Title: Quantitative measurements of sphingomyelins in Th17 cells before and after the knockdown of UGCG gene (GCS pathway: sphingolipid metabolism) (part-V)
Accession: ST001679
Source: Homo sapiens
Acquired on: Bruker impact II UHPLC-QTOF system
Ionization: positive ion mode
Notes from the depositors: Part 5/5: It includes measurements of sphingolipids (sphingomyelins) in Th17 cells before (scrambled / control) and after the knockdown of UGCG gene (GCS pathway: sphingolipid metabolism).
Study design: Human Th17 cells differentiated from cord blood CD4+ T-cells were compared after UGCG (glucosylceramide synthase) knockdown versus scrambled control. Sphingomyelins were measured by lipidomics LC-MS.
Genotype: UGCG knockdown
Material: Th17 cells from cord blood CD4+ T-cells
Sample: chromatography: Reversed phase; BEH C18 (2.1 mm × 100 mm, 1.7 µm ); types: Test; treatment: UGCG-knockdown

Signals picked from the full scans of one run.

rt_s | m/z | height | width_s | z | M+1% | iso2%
196 | 674.460 | 2.1e3 | 4 | 1 | 57 | 20
197 | 353.351 | 2.8e3 | 5 | 1 | 30 | -
197 | 679.415 | 1.9e3 | 4 | 1 | 40 | -
197 | 292.282 | 1.4e3 | 5 | - | - | -
197 | 425.285 | 1.0e3 | 5 | - | - | -
197 | 991.489 | 8.9e2 | 4 | 1 | 85 | -
197 | 420.330 | 3.7e3 | 4 | - | - | -
197 | 622.405 | 1.7e3 | 6 | 1 | 44 | -
197 | 253.213 | 9.7e2 | 10 | - | - | -
197 | 351.249 | 8.1e2 | 8 | - | - | -
197 | 244.225 | 7.7e2 | 4 | - | - | -
197 | 503.332 | 7.6e2 | 7 | - | - | -
198 | 480.306 | 4.1e3 | 4 | 1 | 28 | -
198 | 538.348 | 1.8e3 | 4 | 1 | 39 | -
198 | 485.265 | 1.3e3 | 10 | - | - | -
198 | 403.304 | 8.9e2 | 5 | - | - | -
198 | 554.424 | 2.7e3 | 6 | 1 | 39 | -
198 | 598.449 | 2.0e3 | 7 | 1 | 48 | -
198 | 638.438 | 1.2e3 | 10 | 1 | 56 | -
198 | 306.298 | 8.8e2 | 10 | - | - | -
199 | 289.272 | 4.5e3 | 15 | 1 | 23 | -
199 | 337.233 | 2.3e3 | 5 | 1 | 26 | -
199 | 353.207 | 2.3e3 | 5 | 1 | 24 | -
199 | 480.342 | 1.7e3 | 4 | 1 | 33 | -
199 | 367.223 | 1.5e3 | 6 | - | - | -
199 | 724.041 | 1.1e3 | 5 | 2 | 55 | -
199 | 259.188 | 9.9e2 | 5 | - | - | -
199 | 443.332 | 9.6e2 | 11 | - | - | -
199 | 654.430 | 8.6e2 | 5 | - | - | -
199 | 471.287 | 8.0e2 | 8 | - | - | -
199 | 430.262 | 7.7e2 | 20 | - | - | -
199 | 459.306 | 7.3e2 | 7 | - | - | -
199 | 315.251 | 4.3e3 | 5 | 1 | 21 | -
199 | 311.254 | 2.4e3 | 12 | 1 | 28 | -
199 | 239.148 | 1.3e3 | 8 | - | - | -
199 | 389.266 | 1.1e3 | 4 | - | - | -
199 | 543.396 | 8.5e2 | 4 | 2 | 75 | -
200 | 510.398 | 3.9e3 | 7 | 1 | 28 | -
200 | 421.350 | 2.7e3 | 8 | - | - | -
200 | 723.384 | 9.0e2 | 3 | - | - | -
200 | 426.278 | 9.0e2 | 32 | 1 | 46 | -
200 | 548.367 | 8.6e2 | 10 | - | - | -
200 | 399.307 | 8.5e2 | 11 | - | - | -
200 | 577.203 | 8.2e2 | 6 | - | - | -
200 | 521.381 | 1.6e3 | 5 | 2 | 42 | -
200 | 637.425 | 1.4e3 | 7 | - | - | -
200 | 723.539 | 1.1e3 | 5 | 1 | 54 | -
200 | 564.361 | 8.9e2 | 10 | - | - | -
201 | 466.372 | 4.4e3 | 6 | 1 | 32 | -
201 | 327.228 | 1.4e3 | 11 | - | - | -
201 | 499.370 | 1.4e3 | 4 | 2 | 52 | -
201 | 871.434 | 1.2e3 | 4 | 1 | 50 | -
201 | 373.176 | 1.6e3 | 4 | - | - | -
201 | 326.248 | 9.2e2 | 10 | - | - | -
201 | 335.220 | 8.5e2 | 8 | - | - | -
201 | 393.239 | 7.6e2 | 8 | - | - | -
202 | 636.420 | 3.1e3 | 7 | - | - | -
202 | 350.325 | 3.1e3 | 15 | 1 | 29 | -
202 | 422.346 | 3.0e3 | 6 | 1 | 29 | -
202 | 477.357 | 1.7e3 | 5 | 2 | 41 | -
202 | 357.201 | 9.1e2 | 4 | - | - | -
202 | 333.298 | 5.0e3 | 14 | 1 | 24 | -
202 | 254.906 | 1.5e3 | 73 | - | - | -
202 | 405.319 | 1.3e3 | 5 | - | - | -
203 | 583.322 | 1.6e3 | 4 | - | - | -
203 | 383.275 | 1.3e3 | 4 | - | - | -
203 | 892.652 | 1.2e3 | 4 | 1 | 50 | -
203 | 507.099 | 1.0e3 | 4 | - | - | -
203 | 460.230 | 8.1e2 | 4 | - | - | -
203 | 455.344 | 1.7e3 | 5 | 2 | 68 | -
203 | 355.280 | 1.0e3 | 8 | - | - | -
203 | 510.354 | 9.2e2 | 6 | - | - | -
203 | 752.559 | 9.0e2 | 7 | 2 | 80 | -
203 | 444.256 | 9.0e2 | 5 | - | - | -
203 | 339.248 | 8.8e2 | 9 | - | - | -
204 | 361.293 | 1.4e3 | 5 | - | - | -
204 | 433.330 | 1.3e3 | 5 | - | - | -
204 | 430.238 | 1.1e3 | 10 | - | - | -
204 | 317.266 | 8.2e2 | 9 | - | - | -
204 | 702.471 | 8.2e2 | 8 | 1 | 52 | -
204 | 314.127 | 7.5e2 | 21 | - | - | -
204 | 848.627 | 1.7e3 | 5 | 1 | 50 | -
204 | 404.263 | 7.3e2 | 5 | - | - | -
205 | 428.238 | 4.9e3 | 9 | - | - | -
205 | 312.360 | 3.6e3 | 5 | 1 | 22 | -
205 | 411.268 | 2.9e3 | 6 | - | - | -
205 | 365.759 | 2.4e3 | 5 | 2 | 50 | -
205 | 358.751 | 1.0e3 | 5 | 2 | 55 | -
205 | 508.375 | 1.0e3 | 4 | - | - | -
205 | 406.351 | 9.6e2 | 6 | - | - | -
205 | 804.601 | 2.8e3 | 5 | 1 | 43 | -
205 | 369.346 | 1.9e3 | 5 | - | - | -
205 | 531.489 | 1.6e3 | 6 | 1 | 46 | -
205 | 504.232 | 1.3e3 | 6 | - | - | -
205 | 330.225 | 1.2e3 | 4 | - | - | -
205 | 426.215 | 1.0e3 | 4 | - | - | -
205 | 513.143 | 8.9e2 | 7 | - | - | -
205 | 419.365 | 7.7e2 | 6 | - | - | -
205 | 446.308 | 7.4e2 | 6 | - | - | -
206 | 738.526 | 4.2e3 | 5 | - | - | -
